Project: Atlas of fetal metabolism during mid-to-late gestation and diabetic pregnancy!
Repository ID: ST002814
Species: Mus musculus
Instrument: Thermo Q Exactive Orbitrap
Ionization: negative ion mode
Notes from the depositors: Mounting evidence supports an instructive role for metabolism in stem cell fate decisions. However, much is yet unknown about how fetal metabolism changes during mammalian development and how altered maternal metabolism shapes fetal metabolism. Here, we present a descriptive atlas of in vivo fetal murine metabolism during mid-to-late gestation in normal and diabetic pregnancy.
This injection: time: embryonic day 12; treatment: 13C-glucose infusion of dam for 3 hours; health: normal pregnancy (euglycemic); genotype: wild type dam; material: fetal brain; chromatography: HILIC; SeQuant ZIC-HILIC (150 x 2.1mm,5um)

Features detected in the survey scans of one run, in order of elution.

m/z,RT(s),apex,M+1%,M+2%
594.2057,357,2.8e4,-,-
292.0450,357,2.8e4,-,-
215.1016,357,2.6e4,-,-
358.1048,357,2.5e4,-,-
336.8958,357,2.4e4,-,-
180.0378,357,2.1e4,-,-
180.0727,357,2.1e4,-,-
177.0385,357,2.0e4,-,-
244.1169,357,1.8e4,-,-
336.0577,357,1.7e4,-,-
310.1272,357,1.6e4,-,-
411.0864,357,1.6e4,-,-
232.0917,357,1.4e4,-,-
348.0841,361,1.7e5,18,21
334.9888,361,1.4e5,-,-
239.0015,361,1.3e5,-,-
277.0841,361,8.3e4,-,-
114.0668,361,7.9e4,-,-
316.9782,361,7.1e4,-,-
167.0109,361,5.6e4,-,-
116.9264,361,5.0e4,-,-
182.9947,361,3.8e4,-,-
333.9926,361,3.6e4,-,-
238.0051,361,3.4e4,-,-
399.0930,361,3.1e4,-,-
114.0177,361,3.0e4,-,-
369.0957,361,3.0e4,-,-
223.0702,361,2.6e4,-,-
354.0802,361,2.6e4,-,-
194.9037,361,2.5e4,-,-
163.0378,361,2.4e4,-,-
140.0000,361,2.2e4,-,-
137.9845,361,2.1e4,-,-
178.0523,361,2.0e4,-,-
333.0100,361,1.7e4,-,-
369.1101,361,1.7e4,-,-
255.0337,361,1.7e4,-,-
137.0344,364,1.2e5,-,-
211.0372,364,9.0e4,-,-
338.0011,364,4.3e4,-,-
294.0855,364,4.0e4,-,-
252.0638,364,3.7e4,-,-
282.0821,364,3.7e4,-,-
182.9286,364,2.7e4,-,-
296.0851,364,2.3e4,-,-
182.8960,364,2.3e4,-,-
114.0473,364,2.2e4,-,-
273.0264,364,2.2e4,-,-
205.0695,364,2.1e4,-,-
547.2032,364,2.1e4,-,-
331.0680,364,1.8e4,-,-
166.0462,364,1.6e4,-,-
341.1688,367,1.8e5,18,-
159.0389,367,1.1e5,-,-
159.0752,367,6.4e4,-,-
363.1507,367,5.2e4,-,-
339.1894,367,4.7e4,-,-
160.0592,367,4.0e4,-,-
141.0647,367,3.3e4,-,-
552.2550,367,2.6e4,-,-
175.0227,367,2.3e4,-,-
166.0323,367,2.2e4,-,-
361.1716,367,1.9e4,-,-
182.9766,367,1.9e4,-,-
238.0482,367,1.9e4,-,-
384.0816,367,1.7e4,-,-
203.0904,367,1.3e4,-,-
245.1121,370,1.3e5,10,-
355.0491,370,4.1e4,-,-
134.9858,370,3.6e4,-,-
220.0804,370,3.5e4,-,-
175.0703,370,3.3e4,-,-
356.0628,370,3.2e4,-,-
502.2728,370,3.0e4,-,-
193.0332,370,2.9e4,-,-
135.0694,370,2.9e4,-,-
290.0589,370,2.8e4,-,-
114.0698,370,2.8e4,-,-
361.1225,370,2.5e4,-,-
182.9946,370,2.5e4,-,-
347.0554,370,2.4e4,-,-
325.1411,370,2.3e4,-,-
224.0542,370,2.2e4,-,-
287.0961,370,1.6e4,-,-
287.0663,370,1.5e4,-,-
195.0489,370,1.4e4,-,-
386.1788,370,1.3e4,-,-
295.0818,373,1.5e5,-,-
141.0147,373,1.3e5,-,-
83.0120,373,6.1e4,-,-
120.0646,373,5.2e4,-,-
381.2210,373,5.0e4,-,-
544.3040,373,4.6e4,-,-
365.1173,373,4.6e4,-,-
347.1067,373,4.0e4,-,-
204.0856,373,3.9e4,-,-
304.0990,373,2.8e4,-,-
180.5456,373,2.7e4,-,-
132.0645,373,2.6e4,-,-
344.1297,373,2.3e4,-,-
